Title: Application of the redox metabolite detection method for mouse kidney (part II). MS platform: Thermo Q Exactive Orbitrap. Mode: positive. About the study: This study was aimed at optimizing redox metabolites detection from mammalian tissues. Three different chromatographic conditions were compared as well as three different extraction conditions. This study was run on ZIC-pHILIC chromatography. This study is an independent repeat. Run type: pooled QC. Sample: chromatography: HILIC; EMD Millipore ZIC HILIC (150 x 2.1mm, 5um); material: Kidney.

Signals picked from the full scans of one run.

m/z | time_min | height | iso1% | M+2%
450.804 | 20.24 | 5.8e4 | - | -
420.797 | 20.24 | 4.8e4 | - | -
544.717 | 20.24 | 4.8e4 | - | -
512.805 | 20.24 | 4.0e4 | - | -
550.760 | 20.24 | 3.8e4 | - | -
368.819 | 20.24 | 3.6e4 | - | -
404.777 | 20.26 | 1.7e5 | - | -
526.716 | 20.26 | 8.7e4 | - | -
488.760 | 20.26 | 5.8e4 | - | -
610.691 | 20.26 | 5.5e4 | - | -
406.776 | 20.26 | 4.9e4 | - | -
566.734 | 20.26 | 4.5e4 | - | -
244.883 | 20.26 | 3.9e4 | - | -
504.723 | 20.26 | 3.9e4 | - | -
398.816 | 20.26 | 3.7e4 | - | -
233.967 | 20.26 | 3.4e4 | - | -
202.892 | 20.29 | 1.0e5 | - | -
590.779 | 20.29 | 7.0e4 | - | -
628.735 | 20.29 | 5.5e4 | - | -
560.691 | 20.31 | 4.0e4 | - | -
460.745 | 20.34 | 8.3e4 | - | -
666.690 | 20.34 | 4.3e4 | - | -
520.700 | 20.36 | 4.9e4 | - | -
444.796 | 20.39 | 9.5e4 | - | -
584.707 | 20.39 | 3.6e4 | - | -
484.750 | 20.39 | 3.5e4 | - | -
728.690 | 20.39 | 3.4e4 | - | -
338.806 | 20.41 | 2.6e5 | - | -
382.796 | 20.41 | 1.9e5 | - | -
218.866 | 20.41 | 1.5e5 | - | -
340.804 | 20.41 | 8.3e4 | - | -
766.646 | 20.41 | 4.9e4 | - | -
462.741 | 20.41 | 4.5e4 | - | -
74.060 | 20.41 | 3.6e4 | - | -
442.774 | 20.41 | 3.5e4 | - | -
520.709 | 20.44 | 6.2e4 | - | -
644.709 | 20.49 | 9.6e4 | - | -
742.598 | 20.49 | 3.6e4 | - | -
398.770 | 20.54 | 2.3e5 | - | -
460.770 | 20.54 | 1.6e5 | - | -
260.857 | 20.54 | 1.5e5 | - | -
356.778 | 20.54 | 1.0e5 | - | -
320.836 | 20.54 | 8.2e4 | - | -
542.690 | 20.54 | 7.5e4 | - | -
288.006 | 20.54 | 6.6e4 | - | -
598.682 | 20.54 | 6.3e4 | - | -
582.708 | 20.54 | 6.2e4 | - | -
476.719 | 20.54 | 5.7e4 | - | -
620.664 | 20.54 | 5.5e4 | - | -
422.814 | 20.54 | 4.7e4 | - | -
636.638 | 20.54 | 4.2e4 | - | -
600.680 | 20.54 | 3.6e4 | - | -
782.620 | 20.56 | 5.7e4 | - | -
658.613 | 20.56 | 5.3e4 | - | -
470.701 | 20.56 | 4.6e4 | - | -
546.750 | 20.56 | 3.4e4 | - | -
172.919 | 20.59 | 1.2e5 | - | -
500.724 | 20.59 | 4.9e4 | - | -
640.699 | 20.59 | 4.3e4 | - | -
538.744 | 20.59 | 4.1e4 | - | -
492.691 | 20.59 | 3.5e4 | - | -
314.787 | 20.61 | 4.5e5 | - | -
354.780 | 20.61 | 2.7e5 | - | -
300.811 | 20.61 | 2.6e5 | - | -
560.726 | 20.61 | 1.3e5 | - | -
96.928 | 20.61 | 1.3e5 | - | -
436.725 | 20.61 | 1.3e5 | - | -
338.832 | 20.61 | 1.2e5 | - | -
278.829 | 20.61 | 8.5e4 | - | -
336.810 | 20.61 | 7.9e4 | - | -
422.749 | 20.61 | 6.0e4 | - | -
416.742 | 20.61 | 5.5e4 | - | -
452.699 | 20.61 | 5.1e4 | - | -
646.707 | 20.61 | 4.7e4 | - | -
536.681 | 20.61 | 4.5e4 | - | -
294.857 | 20.61 | 4.3e4 | - | -
674.587 | 20.61 | 3.7e4 | - | -
560.662 | 20.61 | 3.7e4 | - | -
232.841 | 20.64 | 3.0e5 | - | -
276.831 | 20.64 | 2.8e5 | - | -
376.787 | 20.64 | 2.3e5 | - | -
420.751 | 20.64 | 1.8e5 | - | -
316.785 | 20.64 | 1.6e5 | - | -
250.843 | 20.64 | 1.6e5 | - | -
622.727 | 20.64 | 1.4e5 | - | -
414.745 | 20.64 | 1.4e5 | - | -
138.919 | 20.64 | 1.3e5 | - | -
370.753 | 20.64 | 1.2e5 | - | -
332.789 | 20.64 | 1.1e5 | - | -
254.865 | 20.64 | 1.0e5 | - | -
476.744 | 20.64 | 1.0e5 | - | -
378.785 | 20.64 | 8.9e4 | - | -
400.768 | 20.64 | 8.6e4 | - | -
438.788 | 20.64 | 7.5e4 | - | -
558.664 | 20.64 | 7.2e4 | - | -
744.664 | 20.64 | 6.1e4 | - | -
180.871 | 20.64 | 6.1e4 | - | -
362.811 | 20.64 | 5.7e4 | - | -
438.723 | 20.64 | 5.5e4 | - | -
522.770 | 20.64 | 5.4e4 | - | -
574.637 | 20.64 | 5.3e4 | - | -
562.724 | 20.64 | 5.3e4 | - | -
514.699 | 20.64 | 5.0e4 | - | -
478.716 | 20.64 | 5.0e4 | - | -
798.595 | 20.64 | 4.7e4 | - | -
372.752 | 20.64 | 4.5e4 | - | -
720.621 | 20.64 | 4.2e4 | - | -
418.756 | 20.64 | 4.1e4 | - | -
676.655 | 20.64 | 4.0e4 | - | -
576.664 | 20.64 | 3.6e4 | - | -
576.636 | 20.64 | 3.5e4 | - | -
614.655 | 20.64 | 3.4e4 | - | -
376.803 | 20.64 | 3.4e4 | - | -
482.752 | 20.66 | 8.8e4 | - | -
234.839 | 20.66 | 8.6e4 | - | -
624.724 | 20.66 | 8.2e4 | - | -
576.700 | 20.66 | 6.0e4 | - | -
662.681 | 20.66 | 5.3e4 | - | -
456.724 | 20.66 | 4.2e4 | - | -
262.855 | 20.66 | 4.1e4 | - | -
578.698 | 20.66 | 3.9e4 | - | -
660.682 | 20.69 | 1.1e5 | - | -
498.726 | 20.69 | 1.0e5 | - | -
606.753 | 20.69 | 1.0e5 | - | -
638.701 | 20.69 | 9.1e4 | - | -
462.768 | 20.69 | 5.6e4 | - | -
698.638 | 20.69 | 5.5e4 | - | -
478.742 | 20.69 | 5.4e4 | - | -
520.697 | 20.69 | 3.8e4 | - | -
243.980 | 20.71 | 1.6e5 | - | -
198.923 | 20.71 | 1.1e5 | - | -
454.727 | 20.71 | 8.2e4 | - | -
372.781 | 20.71 | 8.1e4 | - | -
322.858 | 20.71 | 6.2e4 | - | -
682.664 | 20.71 | 6.0e4 | - | -
760.638 | 20.71 | 5.4e4 | - | -
536.673 | 20.71 | 5.4e4 | - | -
512.711 | 20.71 | 3.5e4 | - | -
534.692 | 20.71 | 3.5e4 | - | -
360.813 | 20.74 | 1.7e5 | - | -
410.819 | 20.74 | 6.6e4 | - | -
334.787 | 20.74 | 4.1e4 | - | -
402.782 | 20.74 | 3.9e4 | - | -
239.128 | 20.74 | 3.7e4 | - | -
370.799 | 20.74 | 3.4e4 | - | -
462.741 | 20.84 | 3.4e4 | - | -
